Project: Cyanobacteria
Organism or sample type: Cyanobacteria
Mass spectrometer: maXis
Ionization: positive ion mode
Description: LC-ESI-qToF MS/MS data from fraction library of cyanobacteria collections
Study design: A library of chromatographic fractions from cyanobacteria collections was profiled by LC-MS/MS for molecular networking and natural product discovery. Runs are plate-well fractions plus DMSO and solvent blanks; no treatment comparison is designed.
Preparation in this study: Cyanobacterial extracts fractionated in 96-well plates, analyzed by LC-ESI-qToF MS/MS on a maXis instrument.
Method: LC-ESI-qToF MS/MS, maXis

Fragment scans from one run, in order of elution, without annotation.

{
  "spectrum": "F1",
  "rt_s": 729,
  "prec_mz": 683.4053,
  "peaks": [[150.132, 749], [237.140, 416], [246.108, 424], [281.246, 466], [291.134, 450], [297.831, 483], [305.167, 416], [388.267, 416], [417.167, 682], [447.956, 483], [466.522, 491], [522.611, 416], [613.322, 516], [617.362, 433], [651.420, 433], [664.462, 475], [681.388, 999], [681.454, 574]]
}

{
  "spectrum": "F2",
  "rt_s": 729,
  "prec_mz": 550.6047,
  "peaks": [[155.068, 444], [228.233, 375], [240.266, 444], [242.277, 402], [254.284, 999], [268.303, 520], [270.245, 590], [282.318, 562], [283.309, 396], [298.343, 507], [464.527, 430], [481.262, 819], [508.548, 777], [547.469, 763], [547.586, 465], [548.338, 389], [548.604, 507], [548.863, 416]]
}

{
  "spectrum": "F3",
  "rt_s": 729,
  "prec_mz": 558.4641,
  "peaks": [[120.988, 383], [192.777, 441], [261.238, 566], [355.093, 400], [391.335, 483], [401.355, 483], [402.260, 375], [419.346, 416], [466.526, 458], [488.385, 466], [516.323, 525], [522.392, 425], [555.313, 999], [555.375, 383], [555.440, 666], [556.275, 441], [556.344, 658], [556.459, 475]]
}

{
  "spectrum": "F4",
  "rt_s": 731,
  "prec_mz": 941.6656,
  "peaks": [[227.006, 396], [243.999, 201], [266.031, 229], [335.303, 261], [363.020, 192], [431.018, 484], [463.418, 188], [522.724, 999], [523.727, 182], [524.738, 267], [629.620, 295], [630.638, 195], [635.029, 179], [685.634, 280], [703.036, 232], [938.062, 276], [938.828, 226], [939.942, 201]]
}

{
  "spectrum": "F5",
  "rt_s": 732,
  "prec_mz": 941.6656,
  "peaks": [[144.145, 181], [198.073, 193], [227.060, 948], [279.253, 171], [293.225, 213], [466.760, 260], [494.799, 247], [515.499, 203], [522.845, 999], [523.853, 650], [538.178, 193], [629.773, 457], [661.578, 422], [674.209, 178], [685.787, 209], [771.218, 197], [939.038, 197], [939.995, 206]]
}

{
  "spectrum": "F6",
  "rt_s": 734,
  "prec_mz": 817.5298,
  "peaks": [[159.040, 216], [227.058, 256], [251.126, 112], [468.498, 112], [501.219, 112], [515.482, 148], [522.843, 143], [536.491, 170], [537.499, 243], [538.512, 432], [539.526, 602], [540.525, 262], [554.685, 132], [602.828, 115], [616.739, 123], [815.140, 128], [815.902, 999], [815.984, 194]]
}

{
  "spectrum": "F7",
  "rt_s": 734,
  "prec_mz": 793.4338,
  "peaks": [[204.178, 87], [227.062, 97], [241.218, 104], [301.230, 90], [337.081, 92], [487.482, 97], [488.497, 292], [509.474, 125], [515.494, 506], [516.369, 109], [516.496, 286], [517.506, 167], [537.483, 999], [538.491, 381], [661.854, 117], [727.808, 102], [728.820, 170], [790.967, 142]]
}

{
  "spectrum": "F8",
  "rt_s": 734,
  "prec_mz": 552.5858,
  "peaks": [[109.150, 100], [134.179, 98], [185.175, 131], [235.240, 143], [263.287, 96], [264.290, 149], [264.324, 100], [266.090, 184], [303.293, 110], [402.135, 119], [433.132, 102], [464.739, 198], [487.266, 98], [506.823, 123], [508.788, 554], [509.789, 241], [550.802, 143], [550.893, 999]]
}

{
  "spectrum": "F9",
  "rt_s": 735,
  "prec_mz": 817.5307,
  "peaks": [[136.037, 106], [227.004, 127], [450.353, 63], [516.019, 97], [537.355, 63], [538.383, 286], [539.394, 490], [540.397, 108], [561.427, 87], [773.087, 68], [813.770, 125], [813.836, 88], [814.723, 140], [814.792, 127], [814.832, 72], [815.269, 70], [815.709, 999], [815.809, 88]]
}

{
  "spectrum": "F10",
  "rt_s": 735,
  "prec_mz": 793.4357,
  "peaks": [[207.043, 94], [227.010, 196], [363.017, 138], [487.365, 234], [488.369, 130], [494.673, 104], [515.366, 998], [516.369, 198], [517.366, 101], [537.355, 999], [538.362, 373], [539.357, 161], [540.372, 96], [660.699, 92], [727.615, 101], [789.784, 96], [790.772, 216], [791.069, 101]]
}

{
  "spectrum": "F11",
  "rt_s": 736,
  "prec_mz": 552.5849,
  "peaks": [[227.000, 141], [235.188, 141], [236.188, 118], [244.182, 82], [258.184, 79], [263.224, 230], [312.330, 72], [420.995, 166], [429.953, 71], [481.371, 92], [482.389, 89], [492.659, 108], [504.684, 98], [508.666, 774], [509.667, 258], [549.475, 112], [550.583, 84], [550.760, 999]]
}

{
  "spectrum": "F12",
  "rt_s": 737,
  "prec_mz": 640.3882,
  "peaks": [[108.082, 656], [158.966, 666], [282.315, 510], [284.257, 656], [284.291, 999], [309.274, 510], [311.302, 541], [352.289, 562], [362.928, 552], [511.576, 531], [549.358, 510], [569.317, 583], [574.486, 552], [575.118, 510], [603.426, 520], [637.402, 791], [637.552, 801], [638.454, 572]]
}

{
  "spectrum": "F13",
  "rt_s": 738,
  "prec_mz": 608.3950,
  "peaks": [[63.024, 469], [122.095, 686], [200.956, 460], [226.949, 999], [251.205, 408], [265.971, 400], [285.300, 434], [291.233, 382], [371.167, 443], [377.339, 443], [401.943, 478], [441.315, 391], [543.417, 408], [573.848, 426], [603.147, 382], [605.429, 982], [606.419, 400], [606.652, 764]]
}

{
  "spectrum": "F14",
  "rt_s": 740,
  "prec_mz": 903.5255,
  "peaks": [[159.000, 81], [227.007, 325], [476.371, 124], [504.374, 71], [531.370, 175], [532.367, 95], [559.372, 174], [591.402, 529], [592.411, 195], [593.402, 93], [635.030, 90], [823.710, 76], [851.709, 170], [852.717, 91], [883.748, 330], [884.751, 192], [885.754, 108], [901.764, 999]]
}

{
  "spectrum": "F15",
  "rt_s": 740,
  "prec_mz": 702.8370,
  "peaks": [[159.006, 185], [173.134, 140], [227.007, 695], [228.010, 153], [305.246, 169], [338.285, 133], [363.011, 452], [431.017, 999], [499.022, 304], [527.538, 178], [567.027, 274], [569.445, 135], [613.592, 324], [614.605, 205], [699.649, 956], [699.784, 130], [700.653, 481], [700.709, 140]]
}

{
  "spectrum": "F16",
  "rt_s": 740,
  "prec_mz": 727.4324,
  "peaks": [[109.866, 301], [112.101, 312], [151.181, 335], [153.094, 290], [183.132, 290], [196.144, 448], [289.244, 341], [322.315, 301], [339.413, 284], [378.393, 335], [455.354, 295], [612.607, 301], [657.515, 409], [659.733, 363], [685.602, 999], [686.604, 619], [687.608, 630], [725.699, 375]]
}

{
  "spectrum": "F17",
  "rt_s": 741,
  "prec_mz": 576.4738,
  "peaks": [[122.122, 827], [133.016, 505], [165.056, 580], [192.159, 580], [227.004, 494], [267.236, 569], [282.347, 548], [284.357, 816], [291.198, 494], [295.007, 526], [376.304, 505], [470.509, 558], [493.674, 999], [573.471, 859], [573.571, 537], [573.657, 805], [574.047, 623], [574.589, 784]]
}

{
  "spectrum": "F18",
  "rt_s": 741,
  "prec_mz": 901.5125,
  "peaks": [[227.062, 362], [466.758, 137], [476.486, 160], [531.492, 222], [532.501, 154], [559.498, 148], [591.543, 999], [592.546, 369], [661.619, 100], [823.915, 274], [824.920, 287], [851.917, 494], [852.919, 252], [853.934, 173], [883.964, 683], [884.964, 451], [885.971, 139], [899.255, 110]]
}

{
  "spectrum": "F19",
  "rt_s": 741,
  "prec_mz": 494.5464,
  "peaks": [[159.042, 431], [173.196, 155], [189.175, 148], [203.167, 187], [227.061, 999], [334.375, 170], [339.105, 148], [357.294, 180], [398.034, 152], [452.695, 279], [455.537, 198], [456.542, 162], [491.533, 173], [491.578, 187], [491.770, 385], [492.534, 314], [492.788, 360], [494.550, 173]]
}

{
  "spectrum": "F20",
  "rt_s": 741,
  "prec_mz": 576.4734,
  "peaks": [[150.196, 543], [158.139, 619], [165.103, 662], [207.210, 554], [244.060, 576], [263.293, 543], [269.243, 532], [303.147, 510], [324.375, 521], [335.377, 510], [441.500, 706], [573.615, 999], [573.673, 749], [573.711, 532], [574.123, 793], [574.753, 771], [574.791, 739], [574.876, 532]]
}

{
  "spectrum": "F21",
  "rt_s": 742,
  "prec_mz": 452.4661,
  "peaks": [[107.136, 333], [154.159, 403], [159.157, 342], [171.218, 359], [184.972, 412], [189.173, 447], [225.217, 342], [225.279, 385], [246.061, 333], [351.310, 350], [371.344, 788], [383.464, 333], [386.068, 350], [393.396, 429], [413.466, 999], [414.481, 552], [449.462, 333], [449.513, 552]]
}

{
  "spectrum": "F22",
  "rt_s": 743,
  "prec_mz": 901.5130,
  "peaks": [[227.062, 389], [363.099, 200], [452.705, 162], [466.757, 381], [503.478, 207], [531.492, 324], [532.499, 275], [559.505, 348], [591.544, 999], [592.543, 617], [771.226, 162], [823.911, 320], [824.912, 219], [851.915, 501], [852.921, 254], [883.959, 450], [884.958, 417], [885.967, 321]]
}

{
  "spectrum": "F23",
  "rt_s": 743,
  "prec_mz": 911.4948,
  "peaks": [[227.061, 324], [266.100, 351], [466.754, 244], [522.856, 271], [537.500, 336], [538.510, 274], [539.463, 321], [555.494, 210], [565.525, 456], [583.469, 271], [584.466, 308], [589.526, 663], [615.517, 222], [631.557, 361], [633.541, 999], [634.533, 231], [816.949, 206], [908.126, 231]]
}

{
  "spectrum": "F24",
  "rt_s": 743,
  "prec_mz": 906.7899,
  "peaks": [[227.062, 757], [363.102, 245], [504.483, 219], [520.490, 211], [531.493, 433], [559.503, 460], [591.542, 861], [592.552, 278], [631.559, 222], [633.534, 232], [703.193, 238], [771.222, 326], [852.941, 240], [885.965, 278], [886.982, 213], [902.980, 579], [903.995, 978], [904.996, 999]]
}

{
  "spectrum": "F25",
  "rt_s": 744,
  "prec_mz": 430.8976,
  "peaks": [[144.146, 22], [159.041, 114], [205.217, 21], [227.062, 999], [228.064, 53], [229.073, 40], [295.082, 48], [296.302, 28], [309.344, 23], [321.398, 23], [355.343, 21], [365.341, 23], [386.235, 29], [415.453, 30], [428.397, 27], [428.464, 44], [428.524, 40], [429.376, 32]]
}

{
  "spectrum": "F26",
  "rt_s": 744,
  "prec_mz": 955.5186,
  "peaks": [[227.061, 434], [509.439, 292], [527.461, 268], [540.473, 380], [541.477, 263], [542.486, 351], [557.483, 421], [558.485, 392], [571.506, 319], [572.511, 999], [586.529, 258], [599.557, 278], [627.557, 275], [657.581, 231], [658.595, 249], [939.002, 231], [952.025, 633], [953.038, 229]]
}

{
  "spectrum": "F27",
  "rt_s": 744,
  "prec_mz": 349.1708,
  "peaks": [[107.134, 741], [160.206, 844], [188.215, 689], [236.249, 620], [266.093, 792], [280.290, 620], [284.296, 792], [291.290, 913], [347.254, 620], [347.301, 999], [347.337, 603], [347.388, 827], [347.423, 844]]
}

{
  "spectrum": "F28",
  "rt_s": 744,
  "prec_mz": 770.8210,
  "peaks": [[91.020, 140], [159.038, 382], [165.095, 162], [227.059, 999], [245.090, 142], [266.126, 140], [355.407, 140], [363.097, 186], [431.124, 688], [499.139, 450], [515.485, 157], [533.522, 166], [567.162, 166], [635.182, 220], [703.201, 174], [752.755, 142], [767.904, 220], [768.921, 145]]
}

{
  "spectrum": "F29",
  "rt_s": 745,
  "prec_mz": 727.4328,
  "peaks": [[168.138, 160], [183.207, 222], [219.030, 222], [227.060, 219], [257.239, 212], [262.276, 193], [373.383, 197], [403.441, 197], [551.782, 168], [557.738, 182], [657.677, 314], [670.991, 190], [685.768, 999], [686.771, 328], [688.784, 164], [722.331, 168], [724.861, 248], [725.743, 230]]
}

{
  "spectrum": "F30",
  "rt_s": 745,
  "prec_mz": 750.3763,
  "peaks": [[128.167, 75], [159.039, 68], [227.057, 69], [228.078, 56], [325.343, 50], [445.448, 52], [466.759, 58], [473.544, 48], [683.754, 71], [709.718, 999], [710.723, 555], [711.717, 689], [712.725, 232], [713.729, 79], [714.749, 64], [746.940, 50], [747.201, 112], [748.208, 197]]
}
